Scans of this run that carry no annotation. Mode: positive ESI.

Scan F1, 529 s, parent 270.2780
No.,m/z,intensidade [%]
1,230.141,16
2,270.278,100

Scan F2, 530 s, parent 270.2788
No.,m/z,intensidade [%]
1,97.101,85
2,135.087,100
3,143.164,23
4,145.079,62
5,212.147,56

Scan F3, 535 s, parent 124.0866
No.,m/z,intensidade [%]
1,123.613,2
2,124.038,11
3,124.086,100
4,124.253,3
5,124.327,4

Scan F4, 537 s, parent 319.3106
No.,m/z,intensidade [%]
1,123.094,9
2,163.114,7
3,173.008,9
4,317.116,9
5,319.307,100

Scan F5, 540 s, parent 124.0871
No.,m/z,intensidade [%]
1,123.076,10
2,123.093,15
3,124.064,12
4,124.088,100

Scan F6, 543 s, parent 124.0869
No.,m/z,intensidade [%]
1,123.090,10
2,124.087,100

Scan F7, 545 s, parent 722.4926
No.,m/z,intensidade [%]
1,383.145,13
2,439.200,39
3,440.206,14
4,495.260,39
5,551.323,26
6,552.330,11
7,607.373,20
8,608.404,12
9,663.447,100
10,664.454,47

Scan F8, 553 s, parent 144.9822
No.,m/z,intensidade [%]
1,118.045,9
2,121.943,12
3,121.965,43
4,131.961,10
5,132.939,6
6,144.980,100

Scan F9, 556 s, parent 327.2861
No.,m/z,intensidade [%]
1,95.088,67
2,175.970,36
3,193.090,100
4,202.850,52
5,233.904,48
6,252.267,74
7,308.269,60

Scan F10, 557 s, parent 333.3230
No.,m/z,intensidade [%]
1,123.090,88
2,211.152,100
3,247.223,55
4,269.846,44
5,269.970,17
6,301.930,17
7,305.129,80

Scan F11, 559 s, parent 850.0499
No.,m/z,intensidade [%]
1,117.082,6
2,236.958,7
3,328.962,6
4,471.958,7
5,627.973,6
6,655.990,7
7,675.974,8
8,808.000,100
9,809.003,11
10,850.056,43

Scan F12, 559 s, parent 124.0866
No.,m/z,intensidade [%]
1,123.966,15
2,124.089,100
3,124.246,3

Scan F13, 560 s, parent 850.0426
No.,m/z,intensidade [%]
1,248.914,9
2,256.973,9
3,324.940,9
4,359.946,10
5,552.517,9
6,675.977,21
7,807.882,11
8,807.991,100
9,808.994,24
10,850.042,35

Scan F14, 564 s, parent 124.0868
No.,m/z,intensidade [%]
1,122.022,4
2,124.087,100

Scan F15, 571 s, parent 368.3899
No.,m/z,intensidade [%]
1,88.079,9
2,123.078,11
3,146.833,4
4,209.123,16
5,325.100,5
6,327.093,16
7,366.173,7
8,368.393,100

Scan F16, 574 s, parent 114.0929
No.,m/z,intensidade [%]
1,114.068,22
2,114.092,100
3,114.132,4

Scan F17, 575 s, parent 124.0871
No.,m/z,intensidade [%]
1,93.840,11
2,124.087,100

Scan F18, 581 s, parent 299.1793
No.,m/z,intensidade [%]
1,103.039,100
2,234.219,47
3,258.976,90
4,269.027,95

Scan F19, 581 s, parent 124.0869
No.,m/z,intensidade [%]
1,123.092,14
2,124.042,9
3,124.086,100

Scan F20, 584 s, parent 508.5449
No.,m/z,intensidade [%]
1,82.987,6
2,99.119,5
3,184.143,6
4,253.261,6
5,256.268,8
6,257.252,6
7,266.197,8
8,282.292,8
9,479.139,6
10,508.546,100

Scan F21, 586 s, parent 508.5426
No.,m/z,intensidade [%]
1,85.091,27
2,226.214,31
3,243.196,28
4,254.251,47
5,256.264,46
6,271.286,37
7,282.278,42
8,283.286,65
9,284.294,100
10,326.336,30

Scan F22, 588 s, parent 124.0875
No.,m/z,intensidade [%]
1,83.063,14
2,124.085,100

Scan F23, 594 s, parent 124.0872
No.,m/z,intensidade [%]
1,83.066,4
2,124.087,100

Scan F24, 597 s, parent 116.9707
No.,m/z,intensidade [%]
1,92.949,49
2,94.929,54
3,110.955,100

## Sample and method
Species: Staphylococcus caprae
Mass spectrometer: maXis
Sample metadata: setting: healthy human skin isolate; material: bacterial culture supernatant extract; medium: Tryptic Soy Broth; extract: methanol
Project: Staphylococcus healthy skin isolates
Repository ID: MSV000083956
